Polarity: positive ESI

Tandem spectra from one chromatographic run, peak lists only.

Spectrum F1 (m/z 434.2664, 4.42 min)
peaks <- data.frame(x = c(125.0593, 126.1022, 135.0811, 136.0420, 163.1104, 176.1493, 211.0970, 241.0154, 250.1538, 265.1400, 270.1441, 308.6819, 310.1052, 319.1921, 334.1637, 335.1905, 340.1678, 393.4084, 401.2422, 425.1274, 431.2293, 434.2657),
  abundance = c(285, 361, 342, 285, 361, 361, 304, 295, 409, 314, 342, 342, 285, 656, 323, 304, 304, 399, 323, 304, 342, 999))

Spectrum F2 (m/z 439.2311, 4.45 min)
peaks <- data.frame(x = c(109.0670, 130.0668, 135.1169, 139.1090, 159.0773, 164.0630, 173.1295, 174.0927, 193.1139, 211.1516, 215.0299, 246.1469, 294.1155, 307.2060, 312.1262, 343.2065, 420.2468, 423.1256, 424.1280, 436.2751, 437.2539, 439.2327),
  abundance = c(37, 48, 30, 33, 31, 30, 36, 29, 30, 31, 32, 59, 125, 34, 139, 39, 30, 57, 43, 77, 136, 999))

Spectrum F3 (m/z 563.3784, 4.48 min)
peaks <- data.frame(x = c(80.0591, 121.0278, 127.1172, 147.0396, 233.1515, 269.1781, 358.0969, 363.2274, 383.2945, 391.1507, 401.2129, 412.2036, 424.7474, 429.2601, 449.2895, 456.2450, 465.2843, 516.2170, 527.3349, 560.3160, 561.2538, 561.3470),
  abundance = c(148, 114, 148, 172, 121, 108, 124, 104, 121, 114, 111, 104, 128, 128, 118, 114, 135, 108, 161, 246, 219, 999))

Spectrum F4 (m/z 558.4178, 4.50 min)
peaks <- data.frame(x = c(117.0910, 121.1020, 175.1355, 183.1186, 206.0984, 233.1730, 234.1788, 235.1360, 245.1783, 293.2083, 311.1518, 339.1333, 374.2304, 390.1638, 393.1903, 443.2406, 457.1617, 462.1865, 541.4037, 555.2720, 555.2930, 556.3001),
  abundance = c(999, 321, 408, 321, 356, 434, 365, 321, 304, 400, 313, 304, 460, 313, 295, 313, 304, 313, 903, 721, 712, 321))

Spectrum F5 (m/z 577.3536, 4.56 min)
peaks <- data.frame(x = c(125.0936, 153.0508, 195.0335, 195.1014, 199.1574, 211.1343, 263.1483, 267.1802, 295.2461, 297.2199, 345.1644, 363.2149, 365.2048, 461.2434, 463.2746, 505.3273, 506.3439, 521.3464, 559.3502, 559.4023, 575.3240, 577.3621),
  abundance = c(76, 66, 64, 68, 62, 95, 72, 82, 62, 72, 68, 162, 84, 72, 90, 327, 175, 76, 70, 111, 549, 999))

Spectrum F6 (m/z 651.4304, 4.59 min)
peaks <- data.frame(x = c(117.0686, 125.0927, 136.1219, 157.0960, 250.1034, 267.1350, 268.1494, 299.1064, 302.0812, 323.1853, 335.1796, 347.1772, 375.1664, 401.2256, 411.2383, 441.2268, 504.3250, 539.3489, 644.5494, 648.3416, 649.3623, 651.4264),
  abundance = c(24, 22, 25, 24, 22, 27, 26, 22, 25, 27, 30, 25, 27, 27, 25, 22, 25, 26, 24, 24, 57, 999))

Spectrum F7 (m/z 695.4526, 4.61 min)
peaks <- data.frame(x = c(127.0776, 141.0905, 187.0647, 205.0720, 281.1410, 325.1716, 355.1907, 355.2873, 359.2227, 363.2356, 392.2657, 405.2385, 451.2643, 455.3250, 457.1755, 483.2351, 501.3176, 529.2290, 549.0948, 693.3654, 693.4348, 695.4578),
  abundance = c(41, 35, 38, 35, 36, 48, 36, 36, 68, 43, 35, 39, 65, 36, 35, 41, 40, 43, 40, 36, 49, 999))

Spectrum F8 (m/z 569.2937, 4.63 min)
peaks <- data.frame(x = c(87.0444, 129.0931, 139.0055, 178.0447, 183.1007, 191.1455, 213.0408, 225.1935, 229.1529, 251.1316, 307.1849, 309.1653, 325.1857, 335.1870, 418.1794, 469.2433, 519.3387, 566.3193, 566.3725, 567.3050, 567.3307, 569.2952),
  abundance = c(55, 62, 48, 49, 97, 48, 51, 68, 62, 81, 72, 62, 48, 94, 55, 49, 53, 75, 105, 107, 133, 999))

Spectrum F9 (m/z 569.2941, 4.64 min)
peaks <- data.frame(x = c(101.0597, 139.0146, 156.1344, 207.1363, 259.1339, 261.1036, 267.0814, 274.1130, 321.2083, 329.1919, 332.6656, 351.2182, 385.3193, 409.2174, 431.2517, 543.7901, 566.3073, 566.3638, 567.2748, 567.3123, 567.3636, 569.2896),
  abundance = c(173, 130, 95, 107, 98, 95, 101, 98, 104, 107, 133, 104, 95, 95, 98, 127, 196, 127, 283, 511, 115, 999))

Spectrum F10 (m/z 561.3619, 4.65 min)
peaks <- data.frame(x = c(123.0410, 173.1352, 183.1008, 207.1349, 231.0524, 259.1218, 304.1580, 309.1981, 321.2024, 351.1781, 353.2206, 361.1989, 369.7144, 377.2252, 385.1992, 403.2712, 406.1365, 421.6955, 505.2641, 541.3046, 559.3242, 561.3577),
  abundance = c(44, 37, 29, 32, 43, 29, 35, 37, 27, 27, 28, 34, 29, 29, 27, 29, 28, 28, 37, 32, 189, 999))

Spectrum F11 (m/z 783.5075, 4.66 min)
peaks <- data.frame(x = c(133.0875, 160.1195, 173.1212, 184.0700, 200.0811, 295.0852, 333.1237, 333.2007, 338.1722, 361.1986, 429.0543, 433.7745, 449.2174, 470.1937, 564.2304, 597.1780, 613.3207, 779.4529, 780.3900, 780.4625, 781.4357, 783.5056),
  abundance = c(101, 76, 105, 101, 78, 89, 83, 83, 67, 107, 89, 85, 69, 76, 72, 72, 69, 94, 110, 89, 132, 999))

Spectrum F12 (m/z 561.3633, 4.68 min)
peaks <- data.frame(x = c(125.0924, 163.0705, 169.1257, 171.1204, 239.1033, 247.0952, 277.2136, 279.2260, 297.1843, 345.1708, 359.2270, 415.2444, 517.2209, 525.2966, 541.3109, 543.3342, 558.3341, 558.5465, 559.2846, 559.3244, 559.3878, 561.3586),
  abundance = c(19, 22, 19, 19, 22, 27, 26, 20, 23, 20, 32, 20, 24, 22, 31, 46, 55, 22, 73, 173, 37, 999))

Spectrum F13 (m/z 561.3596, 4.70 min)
peaks <- data.frame(x = c(97.0660, 123.0412, 143.1138, 149.0953, 211.1368, 225.1045, 279.1458, 283.1057, 343.1871, 350.1617, 377.1827, 388.2325, 405.0686, 445.2608, 489.2892, 525.3110, 540.3470, 541.3825, 558.3268, 559.3201, 559.8262, 561.3610),
  abundance = c(39, 35, 55, 62, 49, 42, 43, 47, 44, 34, 34, 40, 39, 35, 41, 39, 42, 41, 72, 241, 37, 999))

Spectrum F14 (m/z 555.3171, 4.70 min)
peaks <- data.frame(x = c(99.0816, 117.0916, 125.0953, 227.1384, 231.1248, 249.1165, 249.1572, 263.1739, 337.1803, 369.2570, 387.1376, 399.2498, 455.2312, 474.7349, 488.6665, 521.3116, 535.3088, 539.3567, 553.2449, 553.2844, 553.3199, 555.3135),
  abundance = c(112, 90, 69, 86, 92, 85, 67, 62, 73, 85, 73, 78, 81, 64, 78, 73, 67, 76, 86, 116, 119, 999))

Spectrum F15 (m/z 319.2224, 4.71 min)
peaks <- data.frame(x = c(105.0669, 141.0570, 161.0718, 183.0861, 198.0143, 227.1314, 230.0909, 231.1085, 248.1460, 254.1190, 263.2320, 272.1238, 275.1489, 277.1434, 283.1891, 292.1341, 295.1142, 299.1753, 311.1371, 317.1686, 317.2150, 319.2209),
  abundance = c(61, 82, 63, 58, 79, 51, 63, 70, 77, 63, 58, 54, 77, 58, 49, 72, 51, 54, 51, 103, 110, 999))

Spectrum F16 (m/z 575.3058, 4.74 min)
peaks <- data.frame(x = c(125.0934, 149.1014, 153.0966, 165.0855, 227.1272, 245.1452, 364.2171, 367.2469, 383.2041, 387.2038, 388.2094, 397.2317, 401.2167, 415.2341, 521.2772, 521.3365, 539.2871, 557.2977, 558.2965, 572.4434, 573.3019, 573.3489),
  abundance = c(223, 227, 253, 313, 999, 403, 236, 266, 274, 999, 326, 429, 836, 365, 317, 257, 819, 648, 270, 360, 720, 944))

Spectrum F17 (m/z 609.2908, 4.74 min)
peaks <- data.frame(x = c(107.0600, 143.1065, 187.0243, 192.1518, 212.0695, 223.1243, 263.0533, 291.1899, 338.2107, 351.2121, 421.1861, 423.2023, 424.2302, 425.1395, 462.2806, 606.3369, 606.3867, 607.2395, 607.3013, 607.3334, 607.3633, 609.2939),
  abundance = c(85, 85, 96, 78, 82, 78, 89, 73, 69, 78, 110, 89, 89, 112, 73, 117, 96, 89, 183, 222, 165, 999))

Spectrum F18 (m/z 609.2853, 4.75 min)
peaks <- data.frame(x = c(153.0814, 169.1168, 227.1697, 241.1461, 327.0703, 333.1688, 336.2235, 352.2156, 387.2054, 415.2291, 424.1981, 435.1971, 469.1790, 531.7248, 542.3575, 606.2908, 606.3568, 606.4115, 607.3073, 607.3438, 607.3842, 609.2856),
  abundance = c(59, 63, 64, 67, 71, 83, 67, 74, 69, 69, 61, 85, 72, 66, 80, 72, 72, 189, 199, 244, 196, 999))

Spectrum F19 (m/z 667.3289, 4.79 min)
peaks <- data.frame(x = c(151.1145, 180.0498, 184.0700, 189.1130, 223.0965, 247.0827, 264.1036, 309.1741, 316.1811, 334.1509, 349.1797, 417.2196, 429.2151, 478.2624, 507.3151, 599.2778, 653.3621, 664.4078, 665.3251, 665.3766, 665.4464, 667.3212),
  abundance = c(111, 114, 114, 107, 134, 141, 121, 107, 107, 111, 121, 124, 111, 107, 111, 117, 178, 211, 201, 396, 999, 533))

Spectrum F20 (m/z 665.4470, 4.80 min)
peaks <- data.frame(x = c(101.0591, 105.0712, 188.0669, 208.8540, 249.1052, 271.1300, 315.1836, 337.1234, 352.1857, 353.2466, 363.2119, 378.1950, 391.2238, 413.6820, 434.2736, 477.2813, 479.2203, 546.8344, 663.3359, 663.3981, 663.4416, 665.4412),
  abundance = c(37, 40, 36, 41, 58, 40, 36, 36, 46, 48, 39, 39, 63, 40, 42, 41, 63, 40, 83, 84, 52, 999))

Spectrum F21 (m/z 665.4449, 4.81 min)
peaks <- data.frame(x = c(83.0494, 155.1453, 160.0882, 207.1002, 227.1298, 229.1728, 251.1263, 261.1559, 305.0879, 307.7956, 323.1870, 379.1664, 458.2415, 459.6563, 547.2660, 577.3167, 605.4931, 662.3896, 662.4276, 663.3383, 663.3958, 665.4460),
  abundance = c(29, 33, 27, 51, 25, 26, 38, 25, 33, 27, 40, 33, 31, 34, 40, 27, 27, 50, 31, 74, 117, 999))

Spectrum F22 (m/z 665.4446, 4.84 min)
peaks <- data.frame(x = c(102.0930, 125.0600, 125.0970, 166.0973, 179.0667, 184.0723, 228.1307, 247.1287, 273.1526, 293.1322, 335.2294, 357.2257, 391.6515, 631.3109, 645.3512, 645.4509, 662.4036, 662.4694, 663.3392, 663.3817, 663.4236, 665.4441),
  abundance = c(14, 16, 17, 14, 15, 20, 16, 16, 13, 13, 24, 14, 13, 15, 13, 14, 21, 17, 30, 42, 36, 999))

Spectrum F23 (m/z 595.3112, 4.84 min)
peaks <- data.frame(x = c(117.0907, 139.0862, 175.1326, 193.1174, 209.0792, 233.1411, 233.1743, 261.1077, 267.1032, 279.2016, 291.2188, 297.1389, 299.1783, 334.1894, 344.1797, 389.1886, 439.2126, 556.3345, 557.3101, 592.3353, 593.3293, 595.3123),
  abundance = c(427, 47, 370, 46, 104, 63, 126, 56, 46, 44, 80, 46, 63, 49, 52, 48, 62, 46, 47, 47, 224, 999))

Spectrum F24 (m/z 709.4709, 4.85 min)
peaks <- data.frame(x = c(107.0579, 143.1086, 177.0529, 185.1296, 199.0741, 203.0577, 244.2673, 277.1491, 301.1054, 365.2261, 367.2351, 454.2726, 462.1879, 546.3669, 580.1150, 599.0120, 619.3776, 668.3386, 671.4175, 707.3745, 707.4711, 709.4711),
  abundance = c(22, 31, 24, 20, 21, 22, 24, 20, 24, 23, 22, 22, 22, 24, 22, 22, 22, 29, 22, 39, 40, 999))

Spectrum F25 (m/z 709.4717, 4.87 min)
peaks <- data.frame(x = c(143.0971, 179.1058, 184.0768, 186.1712, 227.1275, 229.0559, 251.1002, 252.1382, 263.0865, 293.2020, 295.1597, 319.7011, 351.2229, 371.1959, 401.2241, 438.2480, 463.2472, 605.0840, 661.9438, 707.3539, 707.4252, 709.4723),
  abundance = c(37, 42, 42, 38, 35, 37, 44, 42, 44, 41, 45, 39, 63, 43, 37, 36, 34, 38, 44, 68, 128, 999))

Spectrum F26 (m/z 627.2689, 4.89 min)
peaks <- data.frame(x = c(123.0387, 172.1059, 199.0971, 213.0463, 213.1116, 227.1284, 228.1317, 245.0669, 263.0869, 335.2234, 439.1654, 457.1756, 458.1805, 609.3162, 623.4162, 624.0363, 624.4344, 625.0466, 625.2831, 625.3301, 625.4338, 627.2656),
  abundance = c(124, 118, 139, 187, 142, 300, 124, 255, 131, 126, 245, 213, 126, 145, 176, 460, 234, 124, 124, 436, 166, 999))

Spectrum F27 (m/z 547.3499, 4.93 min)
peaks <- data.frame(x = c(79.0595, 193.1196, 214.1197, 219.1754, 223.1445, 227.1518, 324.1639, 331.1542, 359.1803, 361.2321, 387.2365, 399.2487, 431.2806, 445.2885, 463.2713, 529.3304, 530.3372, 544.2761, 544.3080, 545.2845, 545.3455, 547.3513),
  abundance = c(42, 56, 43, 41, 38, 46, 40, 62, 44, 39, 41, 51, 55, 46, 41, 39, 52, 41, 36, 213, 240, 999))

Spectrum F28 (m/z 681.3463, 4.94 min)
peaks <- data.frame(x = c(81.0715, 157.0850, 227.1245, 229.0743, 362.2756, 373.2135, 408.2869, 437.2016, 439.1927, 470.3209, 493.2372, 585.2939, 628.3681, 644.3870, 645.2899, 649.4561, 660.3625, 678.3895, 679.2919, 679.3383, 679.4130, 681.3433),
  abundance = c(66, 64, 125, 76, 82, 90, 62, 127, 68, 66, 168, 78, 78, 96, 72, 66, 70, 94, 98, 213, 503, 999))

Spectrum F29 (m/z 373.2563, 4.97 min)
peaks <- data.frame(x = c(97.1020, 111.0853, 116.0625, 125.0947, 139.0687, 151.1061, 181.1233, 195.1806, 211.0973, 227.1231, 234.0952, 243.1684, 267.0831, 271.0986, 281.2500, 307.1389, 308.1029, 317.2102, 328.6978, 353.2081, 371.2755, 373.2554),
  abundance = c(51, 36, 33, 45, 34, 58, 39, 34, 33, 43, 45, 34, 46, 69, 57, 40, 46, 36, 57, 34, 110, 999))

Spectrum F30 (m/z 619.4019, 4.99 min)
peaks <- data.frame(x = c(232.9235, 243.9427, 245.9372, 246.9204, 247.9325, 266.9250, 287.9476, 288.9298, 290.9277, 309.9503, 329.9567, 331.9516, 393.9748, 413.9744, 415.9732, 475.9902, 477.9866, 540.0051, 541.0149, 558.0164, 617.3566, 619.3997),
  abundance = c(87, 112, 146, 80, 186, 98, 122, 82, 112, 94, 87, 88, 125, 248, 87, 182, 181, 438, 77, 157, 160, 999))

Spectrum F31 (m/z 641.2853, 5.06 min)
peaks <- data.frame(x = c(227.1234, 228.1350, 235.1751, 245.0702, 245.1373, 283.0888, 301.0888, 303.1149, 335.2232, 337.2345, 401.2162, 415.1613, 453.1790, 454.1918, 469.2453, 471.1901, 603.3950, 607.3093, 621.3679, 625.3184, 639.3349, 641.2885),
  abundance = c(329, 134, 184, 500, 163, 128, 118, 115, 184, 128, 139, 240, 377, 187, 187, 297, 131, 120, 163, 139, 590, 999))

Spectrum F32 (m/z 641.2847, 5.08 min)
peaks <- data.frame(x = c(97.1030, 139.0734, 227.0597, 227.0847, 227.1265, 245.0723, 263.0801, 326.1830, 331.1903, 335.2184, 387.2043, 401.2197, 415.1597, 443.3539, 453.1783, 454.1864, 471.1865, 603.3971, 637.4200, 638.3680, 639.3361, 641.2874),
  abundance = c(100, 98, 108, 100, 291, 200, 244, 87, 100, 391, 94, 206, 106, 89, 470, 153, 330, 104, 111, 91, 181, 999))

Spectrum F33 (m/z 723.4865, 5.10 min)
peaks <- data.frame(x = c(82.0729, 107.0880, 125.0962, 184.0732, 189.1126, 211.0952, 213.1181, 245.1409, 249.1463, 375.2044, 403.2123, 407.2489, 409.1375, 409.2551, 485.2100, 515.2711, 577.3412, 720.3938, 721.3416, 721.3936, 721.4460, 723.4877),
  abundance = c(17, 18, 21, 92, 25, 22, 23, 18, 23, 19, 18, 21, 21, 30, 18, 20, 20, 42, 28, 50, 30, 999))

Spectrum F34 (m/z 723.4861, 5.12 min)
peaks <- data.frame(x = c(95.0505, 123.0418, 184.0744, 219.1481, 251.1189, 306.1400, 327.1933, 348.1365, 367.2009, 407.2251, 415.2119, 546.2845, 556.6630, 661.4126, 689.3447, 701.4702, 720.2714, 720.4645, 721.2957, 721.3571, 721.4461, 723.4855),
  abundance = c(16, 16, 46, 17, 27, 16, 16, 16, 21, 20, 18, 16, 16, 17, 20, 16, 22, 23, 18, 22, 56, 999))

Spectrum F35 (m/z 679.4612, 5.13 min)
peaks <- data.frame(x = c(184.0747, 335.2127, 367.2163, 453.2506, 454.2808, 493.2489, 676.5004, 677.3097, 677.3718, 677.4246, 677.4827, 679.4603),
  abundance = c(5, 6, 6, 8, 5, 14, 6, 13, 16, 10, 5, 999))

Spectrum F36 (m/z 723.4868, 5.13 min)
peaks <- data.frame(x = c(145.1066, 176.1389, 184.0702, 240.0993, 269.1835, 271.1711, 319.1508, 409.2251, 410.2247, 412.1446, 422.1082, 426.2674, 431.1922, 596.7656, 601.2805, 685.4092, 720.5484, 721.3372, 721.3760, 721.4207, 721.4734, 723.4863),
  abundance = c(16, 15, 16, 13, 13, 18, 14, 18, 21, 16, 13, 15, 16, 14, 17, 21, 25, 19, 32, 31, 15, 999))

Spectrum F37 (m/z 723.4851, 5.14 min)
peaks <- data.frame(x = c(113.0962, 184.0731, 273.1930, 307.1822, 335.2036, 351.1878, 391.2288, 399.2556, 409.2233, 446.6503, 543.2106, 551.3259, 619.8326, 633.7020, 702.3887, 707.3821, 719.5280, 720.4297, 721.3309, 721.3790, 721.4521, 723.4860),
  abundance = c(15, 23, 20, 16, 16, 26, 15, 18, 34, 16, 17, 16, 15, 16, 18, 17, 23, 26, 17, 42, 49, 999))

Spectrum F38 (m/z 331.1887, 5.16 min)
peaks <- data.frame(x = c(81.0734, 117.0699, 123.1179, 131.0898, 133.1007, 137.0957, 149.9983, 152.1493, 165.0530, 173.0624, 177.1597, 195.1796, 196.1181, 209.0491, 270.1723, 275.1316, 277.2101, 295.2310, 301.1530, 301.6784, 329.2481, 331.1878),
  abundance = c(103, 109, 184, 72, 75, 66, 66, 72, 77, 86, 66, 72, 69, 66, 72, 77, 89, 69, 69, 72, 100, 999))

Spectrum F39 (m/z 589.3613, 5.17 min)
peaks <- data.frame(x = c(139.1098, 227.1270, 245.1458, 273.2222, 293.1881, 385.2179, 401.2521, 403.2429, 403.2775, 409.3454, 411.2514, 429.2623, 447.2406, 545.3560, 555.3182, 569.3389, 571.3442, 572.3588, 573.3329, 586.3633, 587.3463, 587.3850),
  abundance = c(349, 583, 362, 322, 349, 322, 322, 449, 315, 570, 315, 369, 342, 416, 402, 744, 503, 684, 751, 469, 999, 811))

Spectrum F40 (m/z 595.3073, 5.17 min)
peaks <- data.frame(x = c(130.0116, 135.0908, 187.1269, 199.1453, 227.1200, 229.1409, 267.0534, 267.1227, 297.2518, 299.1927, 307.0033, 360.1830, 411.2273, 417.2591, 438.2089, 465.2851, 575.2704, 581.7373, 592.3250, 592.3774, 593.3290, 595.3105),
  abundance = c(63, 58, 74, 56, 96, 58, 60, 54, 72, 54, 54, 56, 60, 60, 101, 65, 87, 61, 159, 267, 544, 999))

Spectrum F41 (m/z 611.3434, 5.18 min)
peaks <- data.frame(x = c(91.0576, 115.0861, 123.0454, 136.0745, 163.1059, 177.0855, 199.1509, 269.1848, 295.2201, 309.1751, 409.2224, 415.2411, 423.2421, 428.3395, 428.3731, 527.3510, 579.3273, 608.3004, 608.3409, 609.3239, 609.3648, 611.3395),
  abundance = c(88, 93, 95, 86, 174, 102, 83, 88, 104, 86, 141, 174, 116, 107, 114, 114, 109, 81, 220, 382, 350, 999))

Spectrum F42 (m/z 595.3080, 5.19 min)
peaks <- data.frame(x = c(101.0630, 145.0979, 184.0708, 195.0975, 227.1283, 243.1365, 319.1439, 331.1800, 335.2272, 353.1735, 407.2024, 408.2025, 411.2349, 434.3051, 437.2112, 557.2679, 576.2822, 579.3511, 592.3030, 592.3652, 593.3298, 595.3087),
  abundance = c(27, 31, 36, 31, 42, 26, 26, 36, 40, 33, 42, 25, 30, 28, 49, 31, 27, 28, 38, 73, 181, 999))

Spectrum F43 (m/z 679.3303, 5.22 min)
peaks <- data.frame(x = c(83.0839, 94.0659, 125.0991, 184.0736, 227.1263, 249.1381, 365.1954, 409.2227, 411.2328, 439.2368, 471.2521, 491.2238, 657.3133, 660.4191, 661.4210, 675.3783, 676.3297, 676.3607, 677.3252, 677.3864, 677.4415, 679.3343),
  abundance = c(89, 83, 75, 158, 92, 77, 81, 87, 85, 89, 117, 115, 100, 77, 81, 83, 81, 87, 111, 294, 556, 999))

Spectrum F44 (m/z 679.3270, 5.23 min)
peaks <- data.frame(x = c(122.0742, 165.0904, 184.0744, 216.0160, 223.1339, 225.1150, 227.1293, 244.1473, 319.1926, 365.1322, 365.1788, 437.2198, 441.2523, 469.2994, 491.2401, 619.3447, 676.3677, 676.4297, 677.3524, 677.3899, 677.4445, 679.3359),
  abundance = c(62, 65, 88, 55, 53, 53, 68, 57, 77, 60, 62, 67, 80, 53, 55, 70, 75, 73, 117, 137, 985, 999))

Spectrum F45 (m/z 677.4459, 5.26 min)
peaks <- data.frame(x = c(184.0681, 209.1548, 219.1497, 245.1596, 252.0805, 315.2140, 333.2094, 350.2045, 363.1438, 373.2607, 410.2179, 471.2698, 487.2570, 560.2920, 601.3582, 615.3615, 661.4292, 674.4229, 675.3265, 675.3760, 675.4228, 677.4437),
  abundance = c(59, 39, 55, 44, 42, 44, 39, 39, 42, 42, 43, 40, 49, 42, 42, 42, 60, 66, 66, 142, 115, 999))

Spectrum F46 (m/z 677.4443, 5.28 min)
peaks <- data.frame(x = c(83.0460, 159.1442, 184.0762, 227.1291, 251.1207, 265.1452, 289.1522, 303.1575, 357.1462, 395.2057, 405.1696, 405.2220, 497.2805, 635.3359, 657.4373, 674.3648, 674.4284, 675.2897, 675.3334, 675.4225, 675.4647, 677.4447),
  abundance = c(29, 38, 43, 104, 29, 43, 34, 33, 39, 29, 36, 37, 35, 36, 34, 75, 37, 47, 38, 48, 52, 999))

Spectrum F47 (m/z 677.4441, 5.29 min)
peaks <- data.frame(x = c(142.0846, 143.0826, 177.1181, 184.0774, 333.1840, 365.1944, 375.2271, 399.1462, 469.3195, 470.2394, 488.3456, 501.3202, 600.3425, 639.3646, 639.4205, 657.4379, 659.3550, 674.3764, 675.3147, 675.3896, 675.4371, 677.4448),
  abundance = c(16, 17, 20, 34, 20, 16, 18, 19, 24, 18, 17, 17, 17, 18, 29, 17, 24, 17, 29, 63, 34, 999))

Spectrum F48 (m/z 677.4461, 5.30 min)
peaks <- data.frame(x = c(151.0703, 184.0701, 211.1086, 223.1375, 283.1603, 287.1693, 309.1880, 320.1958, 341.2479, 351.2647, 407.2103, 425.3174, 450.3650, 491.2220, 491.3008, 615.2605, 655.3615, 659.4284, 674.3603, 675.3126, 675.3768, 677.4460),
  abundance = c(26, 79, 27, 28, 32, 27, 28, 32, 28, 32, 33, 27, 39, 34, 38, 32, 43, 34, 32, 29, 59, 999))

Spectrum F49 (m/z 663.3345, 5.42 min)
peaks <- data.frame(x = c(91.0552, 151.1100, 163.1088, 169.1239, 184.0749, 227.1279, 249.1053, 265.1112, 295.1468, 302.2025, 347.1638, 349.1756, 397.2350, 455.2653, 475.2189, 477.2504, 565.3318, 660.4073, 660.4440, 661.3235, 661.3729, 663.3376),
  abundance = c(38, 58, 49, 45, 67, 119, 77, 35, 45, 45, 50, 58, 45, 44, 82, 57, 37, 43, 42, 108, 120, 999))

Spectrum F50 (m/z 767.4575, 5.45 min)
peaks <- data.frame(x = c(151.0785, 211.1108, 285.1900, 333.1707, 375.2569, 414.6902, 424.1753, 437.2094, 443.1990, 473.3367, 512.3405, 513.3524, 539.3492, 559.2826, 569.3344, 579.3539, 745.3052, 751.4235, 763.4223, 765.3541, 765.4466, 767.4603),
  abundance = c(57, 52, 58, 71, 50, 47, 46, 143, 75, 47, 53, 46, 49, 49, 58, 63, 49, 47, 52, 47, 242, 999))

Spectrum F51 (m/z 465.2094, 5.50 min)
peaks <- data.frame(x = c(83.0895, 135.0845, 147.0803, 163.0817, 236.1767, 249.1849, 272.2263, 293.2075, 385.2933, 386.2937, 419.1687, 420.1894, 421.3707, 435.1510, 436.1512, 437.1808, 444.3517, 458.1638, 462.2456, 462.3133, 462.3654, 463.2895),
  abundance = c(47, 69, 59, 47, 55, 47, 55, 62, 999, 100, 84, 77, 63, 102, 60, 92, 51, 80, 60, 67, 52, 86))

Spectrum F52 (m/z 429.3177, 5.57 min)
peaks <- data.frame(x = c(118.0972, 119.0855, 127.1019, 147.1164, 159.1196, 167.0372, 175.1503, 185.1409, 198.1361, 233.2017, 255.2093, 271.2104, 277.1197, 286.0067, 355.2793, 383.2418, 403.1453, 411.3091, 414.3309, 426.2182, 427.3016, 429.3163),
  abundance = c(65, 96, 61, 63, 75, 61, 65, 65, 61, 65, 108, 72, 68, 63, 87, 70, 65, 70, 108, 96, 105, 999))

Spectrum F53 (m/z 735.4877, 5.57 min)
peaks <- data.frame(x = c(137.1023, 160.0900, 167.1082, 175.1251, 210.1085, 243.1707, 341.2686, 373.2261, 383.1702, 385.3008, 386.2878, 421.2337, 437.1833, 533.3080, 563.3018, 699.3727, 707.9406, 727.3624, 728.3585, 733.3311, 733.4089, 735.4864),
  abundance = c(48, 30, 30, 28, 37, 40, 138, 30, 29, 40, 30, 43, 40, 37, 42, 33, 30, 63, 53, 37, 56, 999))

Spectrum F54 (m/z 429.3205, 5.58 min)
peaks <- data.frame(x = c(85.0662, 99.0428, 113.0538, 117.0928, 140.0569, 141.0907, 143.0836, 159.1164, 185.1359, 191.1100, 194.8943, 233.1789, 243.1114, 294.2209, 326.2813, 365.2487, 369.2344, 393.3076, 411.2934, 427.1454, 427.2815, 429.3171),
  abundance = c(76, 98, 81, 128, 64, 79, 98, 76, 74, 101, 74, 110, 91, 66, 79, 128, 66, 74, 120, 86, 79, 999))

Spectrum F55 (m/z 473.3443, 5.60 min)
peaks <- data.frame(x = c(87.0627, 117.0926, 121.0999, 127.0733, 148.0858, 159.1131, 175.1370, 187.1499, 190.1752, 195.1028, 222.0947, 279.1786, 295.1692, 317.2531, 405.1399, 427.3740, 433.3634, 438.3222, 453.3315, 471.3191, 471.3469, 473.3495),
  abundance = c(91, 201, 72, 72, 81, 93, 112, 84, 76, 122, 79, 74, 74, 100, 69, 72, 69, 81, 184, 143, 112, 999))

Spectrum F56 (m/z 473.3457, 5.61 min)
peaks <- data.frame(x = c(95.0475, 108.0849, 114.0565, 117.0892, 147.1174, 151.1472, 159.1177, 171.1091, 175.1321, 186.1287, 233.1759, 265.2755, 271.2026, 437.2037, 439.3560, 451.2661, 453.3314, 456.2892, 457.3338, 470.3792, 471.3405, 473.3450),
  abundance = c(74, 99, 81, 298, 86, 83, 78, 69, 212, 81, 97, 69, 65, 74, 67, 74, 108, 71, 97, 69, 244, 999))

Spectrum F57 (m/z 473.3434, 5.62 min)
peaks <- data.frame(x = c(95.0867, 117.0918, 121.0991, 139.1101, 151.0726, 175.1313, 180.0604, 194.1610, 241.1161, 253.1559, 273.1619, 291.1918, 339.1793, 360.1449, 390.2142, 405.1681, 411.2439, 443.7952, 453.3409, 471.3285, 471.3491, 473.3416),
  abundance = c(103, 206, 79, 84, 116, 219, 92, 79, 138, 89, 87, 133, 100, 89, 95, 95, 89, 81, 81, 173, 192, 999))

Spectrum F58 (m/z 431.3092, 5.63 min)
peaks <- data.frame(x = c(83.0836, 101.0646, 108.0874, 117.0901, 133.0832, 146.1141, 147.0931, 170.0998, 174.0871, 175.1332, 196.1277, 197.1307, 199.1462, 205.1563, 223.1731, 233.1770, 245.1727, 317.0837, 411.3570, 412.3203, 429.2542, 429.3168),
  abundance = c(61, 59, 78, 258, 59, 128, 72, 61, 61, 213, 70, 59, 82, 85, 67, 80, 63, 61, 137, 69, 91, 999))

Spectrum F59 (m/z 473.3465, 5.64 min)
peaks <- data.frame(x = c(93.0681, 95.0857, 108.0822, 117.0924, 121.1023, 125.0688, 133.0942, 175.1301, 181.1020, 183.1031, 231.1765, 274.2270, 286.1800, 367.2566, 428.2243, 439.2716, 453.3474, 456.3687, 470.2885, 471.2617, 471.3546, 473.3499),
  abundance = c(79, 98, 105, 85, 109, 70, 72, 159, 100, 74, 70, 74, 96, 79, 111, 72, 85, 70, 94, 116, 175, 999))

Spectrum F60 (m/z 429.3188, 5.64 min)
peaks <- data.frame(x = c(108.0854, 117.0859, 121.0619, 149.1205, 159.0791, 159.1174, 173.0961, 173.1351, 175.1281, 177.1559, 183.1030, 201.1192, 204.1465, 231.2100, 239.1800, 363.1790, 367.2731, 384.2838, 401.1684, 411.2904, 427.2973, 429.3167),
  abundance = c(68, 78, 68, 70, 87, 78, 110, 68, 195, 89, 68, 74, 83, 89, 87, 110, 72, 74, 123, 78, 106, 999))

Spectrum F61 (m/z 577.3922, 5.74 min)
peaks <- data.frame(x = c(89.0617, 133.0806, 151.0759, 232.1252, 249.1447, 276.1099, 327.2411, 349.2011, 366.3172, 393.2443, 406.7658, 407.2625, 411.3002, 437.2592, 455.3171, 495.3924, 496.4013, 574.3416, 575.2796, 575.3572, 575.4679, 577.3928),
  abundance = c(6, 11, 8, 6, 6, 8, 8, 6, 7, 7, 6, 13, 9, 6, 8, 42, 20, 8, 124, 13, 11, 999))

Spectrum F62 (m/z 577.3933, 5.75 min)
peaks <- data.frame(x = c(89.0586, 133.0869, 163.1112, 173.1081, 184.9508, 201.0995, 227.1292, 235.1975, 259.1386, 265.1793, 314.2754, 319.2188, 327.2010, 455.3327, 495.3910, 496.3918, 561.4065, 574.4404, 575.2833, 575.3663, 575.3941, 577.3913),
  abundance = c(14, 28, 9, 8, 9, 8, 13, 9, 15, 8, 13, 8, 10, 13, 40, 21, 11, 9, 155, 17, 15, 999))

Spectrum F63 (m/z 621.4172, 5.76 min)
peaks <- data.frame(x = c(212.9138, 227.9249, 243.9375, 245.9368, 246.9193, 247.9324, 274.9333, 287.9482, 289.9452, 311.9478, 329.9556, 331.9532, 349.9585, 393.9725, 413.9742, 455.9821, 475.9891, 477.9856, 540.0099, 558.0160, 619.3083, 621.4189),
  abundance = c(76, 56, 84, 122, 65, 82, 98, 93, 103, 73, 57, 109, 78, 199, 71, 65, 132, 114, 349, 255, 390, 999))
